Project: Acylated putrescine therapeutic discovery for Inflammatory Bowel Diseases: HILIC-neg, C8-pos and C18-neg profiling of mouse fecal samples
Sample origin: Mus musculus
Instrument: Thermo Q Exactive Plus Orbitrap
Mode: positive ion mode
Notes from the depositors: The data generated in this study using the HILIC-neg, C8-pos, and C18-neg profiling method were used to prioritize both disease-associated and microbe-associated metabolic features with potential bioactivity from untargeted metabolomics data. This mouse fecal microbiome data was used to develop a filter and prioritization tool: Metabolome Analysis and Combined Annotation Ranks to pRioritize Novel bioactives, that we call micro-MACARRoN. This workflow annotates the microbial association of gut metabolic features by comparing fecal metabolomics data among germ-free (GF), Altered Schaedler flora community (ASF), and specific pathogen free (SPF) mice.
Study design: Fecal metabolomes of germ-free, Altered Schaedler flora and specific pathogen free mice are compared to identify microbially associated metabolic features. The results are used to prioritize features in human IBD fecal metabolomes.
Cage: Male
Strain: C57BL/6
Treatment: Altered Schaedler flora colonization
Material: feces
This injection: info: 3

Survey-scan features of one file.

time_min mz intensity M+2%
0.35 449.153 6.1e5 -
0.47 238.067 2.7e5 -
0.56 251.159 1.1e6 -
0.56 274.139 3.4e5 -
0.57 297.106 6.1e5 -
0.57 294.166 4.2e5 -
0.57 510.178 3.1e5 -
0.57 392.178 2.6e5 -
0.57 357.249 8.0e5 -
0.57 252.045 4.5e5 9
0.57 348.126 3.6e5 -
0.57 246.181 2.3e5 -
0.57 321.195 2.3e5 -
0.57 313.080 2.2e5 -
0.57 244.129 2.1e5 -
0.57 246.094 1.0e6 -
0.58 319.161 7.6e5 -
0.58 309.165 5.7e5 -
0.58 464.187 5.4e5 -
0.58 262.068 4.7e5 -
0.58 346.089 8.1e5 -
0.58 266.159 6.7e5 -
0.58 244.140 6.4e5 -
0.58 301.150 5.2e5 -
0.58 226.951 3.8e5 -
0.58 259.068 3.6e5 -
0.58 491.246 3.4e5 -
0.59 527.157 6.9e5 -
0.59 258.155 3.9e5 -
0.60 227.079 9.9e5 -
0.60 228.145 7.5e5 -
0.60 243.095 6.2e5 -
0.60 328.079 4.4e5 -
0.60 243.183 2.7e5 -
0.60 225.132 2.2e5 -
0.60 236.149 8.9e5 -
0.60 522.202 8.3e5 -
0.60 356.217 7.8e5 -
0.60 312.104 7.7e5 -
0.60 280.091 3.9e5 -
0.60 343.090 2.7e5 -
0.60 360.149 2.2e5 -
0.60 530.151 2.1e5 -
0.61 305.134 3.5e5 -
0.61 365.105 3.4e5 -
0.61 325.112 3.2e5 -
0.61 229.129 2.8e5 -
0.61 342.139 1.1e6 -
0.61 258.131 2.8e5 -
0.61 393.168 2.8e5 -
0.61 266.186 4.7e5 -
0.61 313.175 3.0e5 -
0.61 248.149 2.3e5 -
0.61 237.134 2.1e5 -
0.62 235.119 1.1e6 -
0.62 398.228 8.7e5 -
0.62 260.053 7.5e5 -
0.62 472.144 4.2e5 -
0.62 285.101 3.3e5 -
0.62 259.128 3.3e5 -
0.62 330.154 2.3e5 -
0.62 271.140 8.1e5 -
0.62 539.322 7.0e5 -
0.62 327.116 6.6e5 -
0.62 226.155 6.2e5 -
0.62 325.137 5.9e5 -
0.62 287.142 5.0e5 -
0.62 269.149 4.9e5 -
0.62 264.144 4.7e5 -
0.62 303.118 4.0e5 -
0.62 327.095 3.5e5 -
0.62 257.100 3.5e5 -
0.62 258.109 3.3e5 -
0.62 354.154 3.3e5 -
0.62 304.165 2.7e5 -
0.62 461.224 2.5e5 -
0.62 292.201 2.1e5 -
0.63 494.209 4.2e5 -
0.63 317.149 4.2e5 -
0.63 281.185 4.2e5 -
0.63 274.092 4.0e5 -
0.63 291.133 3.9e5 -
0.63 294.181 3.5e5 -
0.63 341.110 3.3e5 -
0.63 320.171 3.1e5 -
0.63 333.144 3.0e5 -
0.63 237.159 2.4e5 -
0.63 314.120 2.3e5 -
0.63 470.186 3.0e5 -
0.63 332.254 2.7e5 -
0.63 311.196 2.5e5 -
0.63 516.191 2.5e5 -
0.63 228.142 2.3e5 -
0.63 299.127 2.0e5 -
0.64 263.232 4.1e5 -
0.64 228.084 5.2e5 -
0.65 348.097 3.5e5 -
0.65 335.094 2.7e5 -
0.65 295.126 5.8e5 -
0.65 286.068 5.2e5 -
